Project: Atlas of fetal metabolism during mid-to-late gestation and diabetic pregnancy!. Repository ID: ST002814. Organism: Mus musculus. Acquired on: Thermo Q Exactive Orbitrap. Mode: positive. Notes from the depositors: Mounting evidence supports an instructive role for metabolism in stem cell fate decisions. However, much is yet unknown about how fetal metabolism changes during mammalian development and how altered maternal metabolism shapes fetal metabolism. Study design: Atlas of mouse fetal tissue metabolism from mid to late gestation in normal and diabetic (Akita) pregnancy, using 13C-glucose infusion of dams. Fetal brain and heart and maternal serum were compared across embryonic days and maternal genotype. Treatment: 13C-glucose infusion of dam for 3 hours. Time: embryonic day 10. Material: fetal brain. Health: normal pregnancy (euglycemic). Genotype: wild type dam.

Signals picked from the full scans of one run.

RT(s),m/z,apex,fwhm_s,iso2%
350,212.0119,5.9e4,38,-
350,174.0379,4.1e4,26,-
350,468.1591,3.1e4,19,-
353,232.1311,1.9e5,10,-
353,213.0933,1.9e5,16,-
353,70.0631,5.4e4,9,-
356,354.2000,1.7e5,32,-
356,286.1741,1.5e5,41,-
356,387.1408,1.3e5,19,-
356,731.2354,1.1e5,29,-
356,119.0486,1.0e5,25,-
356,253.1144,1.0e5,22,-
356,154.0258,9.3e4,25,-
356,147.0434,8.4e4,22,-
356,368.1648,7.4e4,16,-
356,211.1044,6.6e4,22,-
356,360.1203,4.8e4,32,-
356,209.0677,4.7e4,22,-
356,203.1017,4.7e4,56,-
356,154.0436,4.0e4,57,-
356,217.1170,3.9e4,16,-
356,284.1334,2.4e4,22,-
360,116.0539,3.0e5,19,-
360,116.1697,2.6e5,25,-
360,115.9700,2.4e5,32,-
360,120.0837,2.4e5,29,-
360,248.1228,2.1e5,29,-
360,115.0501,1.9e5,32,-
360,272.0785,1.5e5,25,-
360,309.1458,1.2e5,29,-
360,71.0689,1.1e5,29,-
360,279.0992,1.1e5,25,-
360,157.0964,1.0e5,48,-
360,297.1429,6.7e4,16,-
360,284.0972,6.6e4,22,-
360,219.1328,5.7e4,29,-
360,225.0858,5.4e4,22,-
360,260.1955,4.1e4,22,-
360,343.2316,4.0e4,19,-
360,158.1533,3.7e4,26,-
360,90.0551,3.7e4,32,-
360,409.1218,3.6e4,19,-
360,428.2362,3.5e4,22,-
360,440.2033,3.1e4,32,-
363,350.0994,2.1e5,22,-
363,198.0880,1.1e5,19,-
363,372.0811,1.0e5,16,-
363,371.1107,9.9e4,25,-
363,204.0618,9.7e4,19,-
363,123.0438,6.6e4,22,-
363,116.0466,5.9e4,32,-
363,220.0357,5.1e4,13,-
363,288.2014,4.9e4,22,-
363,237.1949,3.2e4,72,-
366,161.0912,1.9e5,25,-
366,143.0808,1.9e5,25,-
366,160.0337,9.6e4,29,-
366,445.1616,7.3e4,35,-
366,498.2771,7.3e4,41,-
366,254.1221,6.8e4,28,-
366,219.1731,6.1e4,102,-
369,188.0341,2.2e5,19,-
369,116.0962,1.1e5,19,-
369,226.0438,9.5e4,22,-
369,162.1562,9.3e4,13,-
369,123.0399,7.4e4,113,-
369,116.0432,6.7e4,35,-
369,91.2856,5.7e4,38,-
373,160.1255,3.1e5,25,-
373,192.1582,2.1e5,19,-
373,201.1221,8.3e4,25,-
373,102.0910,8.1e4,28,-
373,386.0964,7.3e4,25,-
373,112.0867,6.9e4,199,-
373,85.0280,5.8e4,22,-
373,139.0173,5.4e4,25,-
376,116.0788,2.6e5,16,-
376,364.1148,2.2e5,19,-
376,203.1381,1.5e5,28,-
376,160.1458,1.3e5,16,-
376,393.1664,6.4e4,38,-
376,146.1644,5.2e4,47,-
376,83.0605,2.8e4,41,-
379,213.0624,1.5e5,22,-
379,247.1275,1.5e5,25,-
379,152.0466,1.4e5,1016,-
379,161.1295,1.2e5,25,-
379,167.1533,1.1e5,28,-
379,330.1675,4.1e4,85,-
382,353.1534,1.7e5,22,-
382,163.0911,1.7e5,22,-
382,103.0389,4.0e4,19,-
385,161.9480,2.1e5,28,-
385,596.2125,8.7e4,16,-
385,144.1011,8.7e4,28,-
385,471.1588,8.1e4,19,-
385,207.1581,3.7e4,44,-
388,315.1565,2.7e5,19,-
388,269.0379,1.5e5,19,-
388,257.1479,4.6e4,47,-
388,299.3039,4.0e4,38,-
388,380.1893,3.2e4,38,-
391,203.0516,2.3e5,13,-
391,341.1534,1.7e5,13,-
391,276.0463,1.0e5,28,-
391,183.0424,9.5e4,22,-
391,259.0911,8.1e4,19,-
391,262.1272,8.1e4,16,-
391,344.0875,8.1e4,13,-
391,236.1487,7.4e4,16,-
391,329.0393,6.9e4,19,-
391,313.1736,6.7e4,38,-
391,334.1377,6.6e4,16,-
391,718.0181,5.3e4,22,-
391,286.1379,5.1e4,25,-
391,275.1334,5.0e4,13,-
391,244.1166,4.4e4,28,-
391,714.0249,2.2e4,16,-
395,212.1293,2.1e5,35,-
395,199.0357,1.9e5,22,-
395,230.0411,1.9e5,16,-
395,307.0576,1.8e5,19,-
395,154.0491,1.6e5,19,-
395,213.0147,1.6e5,19,-
395,258.0433,1.3e5,13,-
395,167.0475,1.1e5,19,-
395,400.2418,1.1e5,56,-
395,380.1100,8.4e4,12,-
395,169.0345,7.9e4,12,-
395,204.0856,7.7e4,28,-
395,254.0680,7.6e4,19,-
395,272.1324,7.2e4,16,-
395,383.2154,6.7e4,44,-
395,330.1278,6.3e4,16,-
395,184.0593,5.9e4,19,-
395,203.0904,5.0e4,16,-
395,408.1411,4.9e4,22,-
395,720.0145,4.9e4,16,-
395,248.1114,4.2e4,16,-
395,171.0889,4.0e4,31,-
395,250.0730,3.8e4,12,-
395,104.0591,2.7e4,25,-
395,266.1219,2.4e4,25,-
395,365.2048,1.9e4,28,-
398,210.0599,2.2e5,16,-
398,308.0892,1.6e5,22,-
398,413.0949,1.5e5,16,-
398,313.9813,1.2e5,13,-
398,145.0488,5.9e4,16,-
398,256.2620,5.0e4,47,-
398,186.1057,5.0e4,16,-
398,342.0423,4.7e4,12,-
398,190.0812,4.3e4,19,-
398,716.0209,4.2e4,22,-
398,172.0957,4.2e4,34,-
398,201.0514,3.5e4,13,-
398,100.0756,3.3e4,31,-
398,196.0060,2.8e4,16,-
398,208.0442,2.8e4,12,-
398,191.1094,2.5e4,28,-
401,212.0603,2.5e5,34,-
401,178.0701,1.7e5,16,-
401,338.0481,1.6e5,16,-
401,707.0715,1.4e5,16,-
401,340.0451,1.2e5,16,-
401,360.1379,1.1e5,19,-
401,192.0493,1.0e5,19,-
401,721.0508,9.3e4,19,-
401,336.0510,8.4e4,12,-
401,148.0597,8.2e4,28,-
401,177.0427,7.7e4,16,-
401,179.0395,6.8e4,16,-
401,444.0538,6.6e4,16,-
401,446.0510,6.4e4,16,-
401,79.2287,6.3e4,16,-
401,222.0959,6.3e4,28,-
401,285.0453,5.6e4,12,-
401,553.0556,5.5e4,16,-
401,79.4506,5.5e4,13,-
401,192.0645,4.8e4,12,-
401,194.0086,4.7e4,12,-
401,204.1164,4.7e4,16,-
401,346.0528,4.5e4,16,-
401,554.0541,4.2e4,12,-
401,574.0912,4.0e4,19,-
401,605.0573,3.7e4,16,-
401,80.9480,3.6e4,16,-
401,225.0707,2.9e4,22,-
401,195.1217,2.4e4,31,-
401,209.9862,2.1e4,16,-
404,384.1477,2.8e5,22,-
404,212.0834,2.5e5,28,-
404,310.1114,2.4e5,12,-
404,120.0803,2.4e5,22,-
404,228.1066,2.0e5,19,22
404,159.0506,2.0e5,12,-
404,274.0900,1.9e5,15,-
404,165.0749,1.9e5,16,-
404,231.0963,1.8e5,31,-
404,179.0541,1.8e5,12,-
404,253.1098,1.7e5,16,-
404,120.0301,1.7e5,19,-
404,292.1009,1.5e5,12,-
404,120.0705,1.5e5,16,-
404,212.1033,1.5e5,35,-
404,255.1163,1.4e5,19,-
404,254.1132,1.3e5,16,-
404,256.1641,1.2e5,47,-
404,350.1002,1.1e5,22,-
404,204.0969,1.0e5,28,-
404,304.0847,9.5e4,12,-
404,210.0961,9.2e4,16,-
404,212.1076,8.7e4,18,-
404,186.0955,8.6e4,16,-
404,147.0644,8.3e4,16,-
404,135.0660,8.1e4,28,-
404,206.1322,8.0e4,16,-
404,120.0993,7.4e4,13,-
404,244.0472,7.2e4,12,-
404,144.0648,6.9e4,53,-
404,288.1367,6.9e4,16,-
404,401.1745,6.8e4,22,-
404,234.0959,6.2e4,22,-
404,332.0732,5.7e4,25,-
404,220.0629,5.6e4,22,-
404,242.1219,5.5e4,19,-
404,226.1075,5.5e4,12,-
404,228.1218,5.3e4,44,-
404,212.1358,5.3e4,25,-
404,212.0112,5.3e4,19,-
404,286.1128,5.2e4,25,-
404,158.0805,5.0e4,47,-
404,111.0439,4.6e4,9,-
404,208.0628,4.5e4,22,-
404,168.0680,4.4e4,28,-
404,346.1224,4.2e4,16,-
404,176.1273,4.1e4,22,-
404,188.1021,3.9e4,28,-
404,237.1066,3.9e4,15,-
404,193.1325,3.7e4,31,-
404,246.1323,3.7e4,28,-
404,669.1753,3.1e4,22,-
404,214.1285,3.1e4,19,-
404,174.1116,2.8e4,37,-
404,348.0840,2.6e4,19,-
404,211.8475,2.6e4,25,-
404,187.1067,2.5e4,22,-
404,198.1114,2.4e4,31,-
407,258.1167,2.1e5,15,-
407,193.0939,2.1e5,16,-
407,211.0873,1.4e5,16,-
407,133.0602,1.4e5,22,-
407,176.0909,1.4e5,22,-
407,121.0622,1.2e5,19,-
407,219.0964,1.2e5,25,-
407,302.1427,1.1e5,13,-
407,194.0650,9.9e4,15,-
407,181.0323,9.7e4,16,-
407,209.0679,9.6e4,16,-
407,223.0801,9.5e4,25,-
407,362.0992,7.3e4,19,-
407,245.1118,7.0e4,35,-
407,86.0602,6.8e4,53,-
407,357.1482,6.6e4,13,-
407,314.0829,6.5e4,12,-
407,221.0411,6.5e4,12,-
407,304.0984,5.8e4,12,-
407,216.0855,4.9e4,28,-
407,260.1704,4.1e4,16,-
407,174.0753,3.2e4,19,-
407,218.0433,2.5e4,12,-
407,429.1561,2.5e4,12,-
407,432.2343,2.4e4,28,-
407,232.0417,2.3e4,15,-
407,166.0967,1.8e4,22,-
410,250.0495,2.6e5,16,-
410,406.1295,2.2e5,16,-
410,120.1010,1.4e5,12,-
410,312.1147,1.4e5,12,-
410,233.0618,1.3e5,22,-
410,358.1952,1.1e5,16,-
410,212.1751,8.4e4,16,-
410,153.1379,6.1e4,25,-
410,186.1227,5.2e4,19,-
410,173.0912,3.8e4,28,-
410,253.0781,3.6e4,12,-
410,123.0548,3.3e4,41,-
410,208.0772,3.0e4,12,-
413,120.0790,2.8e5,19,-
413,315.1566,2.8e5,19,-
413,120.0606,1.9e5,19,-
413,120.0499,1.8e5,13,-
413,279.0461,9.9e4,13,-
413,360.1479,8.8e4,13,-
413,401.2124,6.8e4,19,-
413,161.0913,6.7e4,22,-
413,189.0860,6.6e4,28,-
413,405.0662,6.5e4,13,-
413,146.1645,5.9e4,19,-
413,218.1489,4.4e4,13,-
413,233.1118,4.3e4,22,-
413,382.1981,3.8e4,13,-
413,346.1048,3.4e4,19,-
413,378.0784,3.4e4,13,-
413,423.1806,3.2e4,12,-
413,304.1485,2.7e4,12,-
413,278.0175,2.3e4,12,-
416,332.0890,1.2e5,28,-
416,203.0474,2.9e4,16,-
416,329.0991,2.5e4,25,-
416,292.1392,2.3e4,16,-
416,179.0628,2.0e4,12,-
416,141.1127,2.0e4,25,-
420,383.0844,2.6e5,22,-
420,280.0904,2.1e5,22,-
420,495.1069,2.1e5,9,-
420,523.0452,1.7e5,19,-
420,219.1328,1.7e5,19,-
420,398.0310,1.6e5,25,-
420,174.0865,1.4e5,19,-
420,250.1489,6.4e4,19,-
420,163.9770,3.2e4,12,-
423,773.0726,1.5e5,13,-
423,343.1514,1.4e5,19,-
423,98.9827,8.8e4,15,-
423,309.1273,7.7e4,25,-
423,212.0135,5.6e4,31,-
423,136.0611,5.1e4,50,-
423,114.0547,3.3e4,47,-
423,224.1269,2.6e4,15,-
426,361.0854,2.9e5,22,-
426,257.9985,2.9e5,24,-
426,92.0612,2.9e5,12,-
426,258.1309,2.6e5,18,-
426,258.0821,2.3e5,21,-
426,258.1384,1.8e5,24,-
426,751.0910,1.3e5,12,-
426,469.1951,1.1e5,22,-
426,126.0589,9.2e4,12,-
426,231.1441,8.9e4,25,-
426,126.0294,8.7e4,18,-
426,86.0956,8.4e4,15,-
426,337.1076,4.4e4,13,-
426,229.0842,2.9e4,13,-
429,125.9837,2.5e5,15,-
429,283.1084,2.3e5,18,-
429,261.6036,1.6e5,12,-
429,126.0411,1.1e5,15,-
429,258.4388,1.1e5,15,-
429,628.0726,1.1e5,15,-
429,250.9922,9.3e4,15,-
429,126.0028,9.2e4,12,-
429,643.1031,8.0e4,15,-
429,110.0069,7.0e4,18,-
429,71.0716,5.5e4,15,-
429,230.0427,5.0e4,25,-
432,104.1069,2.7e5,18,-
432,715.1242,2.5e5,15,-
432,258.0862,2.4e5,21,-
432,258.1349,2.3e5,15,-
432,145.0436,1.9e5,21,-
432,90.0455,1.6e5,12,-
432,127.0185,1.6e5,21,-
432,257.7788,1.3e5,15,-
432,515.2094,1.1e5,12,-
432,71.0726,1.1e5,15,-
432,508.1365,8.6e4,15,-
432,633.1496,6.7e4,15,-
432,257.0783,5.0e4,12,-
432,90.0593,4.9e4,15,-
435,468.1063,1.7e5,18,-
435,106.0861,1.1e5,30,-
435,340.0823,8.6e4,12,-
435,91.0520,6.8e4,24,-
438,158.1530,2.3e5,40,-
438,87.0787,2.0e5,24,-
438,90.0461,1.4e5,9,-
438,345.0939,7.8e4,21,-
438,258.2145,6.8e4,21,-
438,272.0779,5.5e4,18,-
438,91.2858,5.4e4,21,-
441,485.0685,2.6e5,18,-
441,198.0751,1.2e5,34,-
441,272.0896,1.2e5,21,-
441,914.1407,9.7e4,15,-
441,264.1417,8.1e4,21,-
441,249.1543,6.7e4,24,-
441,391.2819,5.7e4,81,-
444,789.1264,2.2e5,24,-
444,72.0554,2.2e5,27,-
444,522.1174,2.2e5,18,-
444,278.1444,1.9e5,18,-
444,258.0741,1.8e5,37,-
444,217.1283,1.7e5,24,-
444,610.0819,1.3e5,15,-
444,405.2070,1.3e5,24,-
444,130.0331,1.2e5,21,-
444,237.0363,8.8e4,15,-
444,110.0140,7.6e4,18,-
444,111.0252,5.1e4,15,-
